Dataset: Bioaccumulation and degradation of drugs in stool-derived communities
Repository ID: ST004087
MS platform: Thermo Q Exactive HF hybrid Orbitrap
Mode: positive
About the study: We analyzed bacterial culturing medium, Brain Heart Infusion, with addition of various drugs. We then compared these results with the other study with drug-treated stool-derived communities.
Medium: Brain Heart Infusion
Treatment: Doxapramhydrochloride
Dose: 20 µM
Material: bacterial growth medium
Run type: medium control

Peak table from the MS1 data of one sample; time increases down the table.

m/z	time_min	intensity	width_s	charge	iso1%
169.1336	0.44	5.9e5	2	-	-
286.1548	0.44	5.8e5	3	-	-
252.1709	0.44	5.7e5	2	-	-
286.8921	0.44	5.6e5	2	-	-
186.0914	0.44	5.4e5	1	-	-
257.1286	0.44	5.1e5	2	-	-
212.1415	0.44	5.1e5	2	-	-
343.0585	0.44	5.0e5	1	-	-
196.0481	0.44	4.9e5	6	-	-
364.7980	0.44	4.8e5	2	-	-
237.1234	0.44	4.6e5	2	-	-
141.0659	0.44	4.5e5	1	-	-
161.0710	0.44	4.3e5	2	-	-
252.1232	0.44	4.3e5	2	-	-
291.8847	0.44	4.0e5	2	-	-
92.0373	0.44	4.0e5	4	-	-
226.1075	0.44	3.8e5	3	-	-
268.2018	0.44	3.7e5	2	-	-
214.1430	0.44	3.6e5	3	-	-
398.2650	0.44	3.5e5	2	-	-
174.0762	0.44	3.3e5	2	-	-
355.8764	0.44	3.3e5	2	-	-
183.1129	0.44	3.4e6	2	-	-
386.0798	0.44	3.1e6	3	1	22
164.0707	0.44	2.8e6	2	-	-
158.0812	0.44	1.6e6	3	-	-
287.1964	0.44	1.6e6	2	-	-
199.1886	0.44	1.1e6	15	-	-
61.2815	0.44	7.7e5	1	-	-
146.0812	0.44	7.6e5	2	-	-
427.1063	0.44	7.4e5	3	-	-
311.1965	0.44	7.3e5	1	-	-
186.1125	0.44	7.2e5	3	-	-
107.0528	0.44	7.0e5	2	-	-
120.0657	0.44	6.8e5	14	-	-
169.0608	0.44	6.1e5	2	-	-
230.1398	0.44	5.9e5	4	-	-
340.2232	0.44	5.9e5	2	-	-
358.1757	0.44	5.8e5	2	-	-
61.2824	0.44	4.9e5	2	-	-
189.1022	0.44	4.9e5	3	-	-
163.0867	0.44	4.7e5	2	-	-
206.1289	0.44	4.5e5	1	-	-
421.2851	0.44	4.4e5	2	-	-
124.0395	0.44	4.4e5	3	-	-
283.1652	0.44	3.9e5	2	-	-
151.0867	0.45	1.4e6	8	-	-
130.0864	0.45	9.6e5	12	-	-
170.0812	0.45	7.1e5	7	-	-
127.0868	0.45	6.8e5	2	-	-
192.1131	0.45	6.5e5	4	-	-
384.0646	0.45	6.4e5	2	-	-
160.0758	0.45	5.3e5	5	-	-
515.9828	0.45	4.9e5	2	-	-
114.0916	0.46	4.0e6	7	-	-
220.1445	0.46	2.3e6	3	-	-
370.0517	0.46	2.2e6	3	-	-
124.0759	0.46	1.9e6	3	-	-
108.0811	0.46	1.9e6	2	-	-
116.0708	0.46	1.8e6	12	-	-
133.0761	0.46	1.4e6	2	-	-
188.0740	0.46	1.1e6	2	-	-
300.1705	0.46	9.0e5	4	-	-
188.0928	0.46	6.8e5	6	-	-
268.0504	0.46	5.8e5	2	-	-
306.1211	0.46	5.1e5	2	-	-
195.1227	0.46	4.3e5	3	-	-
122.0966	0.46	4.1e6	3	1	10
360.0227	0.46	5.8e5	2	-	-
336.0851	0.46	5.6e5	4	-	-
95.0590	0.47	3.6e6	3	-	-
239.9953	0.47	3.4e6	5	-	-
479.1632	0.47	2.9e6	2	1	29
95.0609	0.47	2.6e6	3	-	-
326.0796	0.47	2.0e6	6	-	-
385.9250	0.47	2.0e6	4	-	-
377.1786	0.47	1.5e6	3	-	-
381.3142	0.47	1.5e6	3	-	-
201.9911	0.47	1.2e6	3	-	-
140.1070	0.47	9.3e5	2	-	-
292.1696	0.47	8.9e5	2	-	-
452.3267	0.47	5.6e5	4	-	-
427.0621	0.47	5.1e5	3	-	-
95.3100	0.47	4.5e5	2	-	-
334.1553	0.47	4.0e5	2	-	-
123.0555	0.47	3.8e5	9	-	-
241.9957	0.47	3.7e5	4	-	-
417.1943	0.48	1.8e6	2	-	-
233.1034	0.48	1.3e6	6	-	-
70.0657	0.48	5.8e5	13	-	-
95.3115	0.48	3.7e5	3	-	-
147.0917	0.48	3.6e5	6	-	-
105.9543	0.48	3.3e5	6	-	-
281.0220	0.48	2.9e6	5	1	11
255.0764	0.48	2.1e6	2	-	-
231.1165	0.48	1.7e6	8	-	-
201.1235	0.48	7.7e5	4	-	-
143.0897	0.48	6.3e5	8	-	-
126.0551	0.48	5.8e5	6	-	-
407.9457	0.48	5.8e5	6	-	-
167.0857	0.48	5.4e5	4	-	-
383.9296	0.48	5.2e5	3	-	-
354.2387	0.49	7.4e5	4	-	-
297.0536	0.49	6.9e5	6	-	-
216.1595	0.49	6.6e5	2	-	-
327.1917	0.49	6.2e5	2	-	-
258.0062	0.49	4.0e5	4	-	-
210.1964	0.49	3.8e5	3	-	-
125.0711	0.50	4.6e6	8	-	-
197.0009	0.50	4.3e6	3	-	-
155.9742	0.50	2.0e6	2	-	-
301.1759	0.50	1.0e6	3	-	-
156.0655	0.50	5.2e5	2	-	-
144.0656	0.50	5.1e5	2	-	-
158.1541	0.50	4.3e5	4	-	-
253.1546	0.51	9.5e5	4	-	-
303.0429	0.51	9.2e5	2	-	-
340.2235	0.51	7.3e5	2	-	-
380.2640	0.51	6.8e5	3	-	-
442.9841	0.51	6.4e5	2	-	-
327.0086	0.51	3.6e5	4	-	-
458.1369	0.51	3.4e5	2	-	-
264.1595	0.52	5.1e5	2	-	-
83.0608	0.52	4.7e5	4	-	-
185.9889	0.52	4.3e5	4	-	-
262.1077	0.52	3.6e5	3	-	-
94.8104	0.52	3.5e6	3	-	-
100.0759	0.52	3.2e6	4	-	-
89.5071	0.52	1.5e6	5	-	-
215.0848	0.52	9.8e5	4	-	-
206.1289	0.52	8.2e5	5	-	-
287.1600	0.52	6.3e5	4	-	-
326.2072	0.52	6.3e5	2	-	-
214.1073	0.52	5.8e5	3	-	-
74.0605	0.52	5.1e5	8	-	-
207.1242	0.52	5.0e5	6	-	-
373.9623	0.52	4.8e5	2	-	-
106.0502	0.52	3.7e5	4	-	-
111.9686	0.52	3.5e5	3	-	-
186.1126	0.52	3.4e5	4	-	-
96.0447	0.53	4.5e6	3	-	-
309.0869	0.53	3.8e6	2	1	22
162.0662	0.53	3.5e6	6	1	11
124.0871	0.53	3.4e6	11	-	-
257.1859	0.53	3.3e6	3	1	13
356.2543	0.53	2.4e6	3	1	27
185.1285	0.53	1.9e6	4	-	-
155.0815	0.53	1.6e6	4	-	-
121.0762	0.53	1.5e6	5	-	-
271.2017	0.53	1.5e6	4	1	20
166.0975	0.53	1.2e6	2	-	-
239.1390	0.53	1.1e6	3	-	-
61.0402	0.53	1.0e6	9	-	-
158.1176	0.53	8.7e5	8	-	-
398.2284	0.53	7.9e5	2	-	-
390.2387	0.53	6.0e5	2	-	-
267.1340	0.53	5.1e5	4	-	-
324.1916	0.53	4.5e5	2	-	-
219.1128	0.53	4.3e5	4	-	-
338.3415	0.53	4.2e5	4	-	-
237.1233	0.53	4.2e5	4	-	-
305.1857	0.53	3.9e5	4	-	-
410.1719	0.53	3.3e5	3	-	-
82.0655	0.53	3.3e5	3	-	-
181.0971	0.53	4.0e6	4	1	11
128.0707	0.53	1.8e6	9	-	-
144.1020	0.53	1.7e6	5	-	-
236.1282	0.53	1.3e6	4	1	25
98.0604	0.53	1.1e6	4	-	-
172.0969	0.53	1.0e6	6	-	-
275.1390	0.53	9.5e5	4	1	29
310.0483	0.53	6.9e5	2	-	-
300.1344	0.53	6.2e5	3	-	-
226.1074	0.53	5.7e5	3	-	-
410.2284	0.53	5.2e5	2	-	-
289.1759	0.53	5.0e5	3	-	-
358.1760	0.53	4.3e5	3	-	-
265.1547	0.53	4.3e5	2	-	-
367.1070	0.53	3.6e5	3	-	-
303.0095	0.53	3.3e5	2	-	-
169.0972	0.54	2.5e6	2	-	-
97.0400	0.54	1.8e6	4	-	-
112.0759	0.54	1.7e6	3	-	-
230.1390	0.54	1.3e6	3	-	-
188.1282	0.54	1.3e6	3	-	-
285.1439	0.54	1.2e6	3	-	-
110.5220	0.54	1.0e6	4	-	-
452.1825	0.54	1.0e6	2	-	-
171.1129	0.54	1.0e6	2	-	-
133.1054	0.54	9.4e5	14	-	-
342.2385	0.54	8.1e5	3	-	-
291.1705	0.54	6.9e5	3	-	-
126.0915	0.54	6.5e5	10	-	-
212.1281	0.54	6.1e5	3	-	-
312.0643	0.54	6.0e5	2	-	-
299.1602	0.54	5.4e5	3	-	-
223.1078	0.54	4.3e5	2	-	-
126.0745	0.54	3.5e5	3	-	-
185.9839	0.54	3.3e5	4	-	-
80.0248	0.55	4.0e6	2	-	-
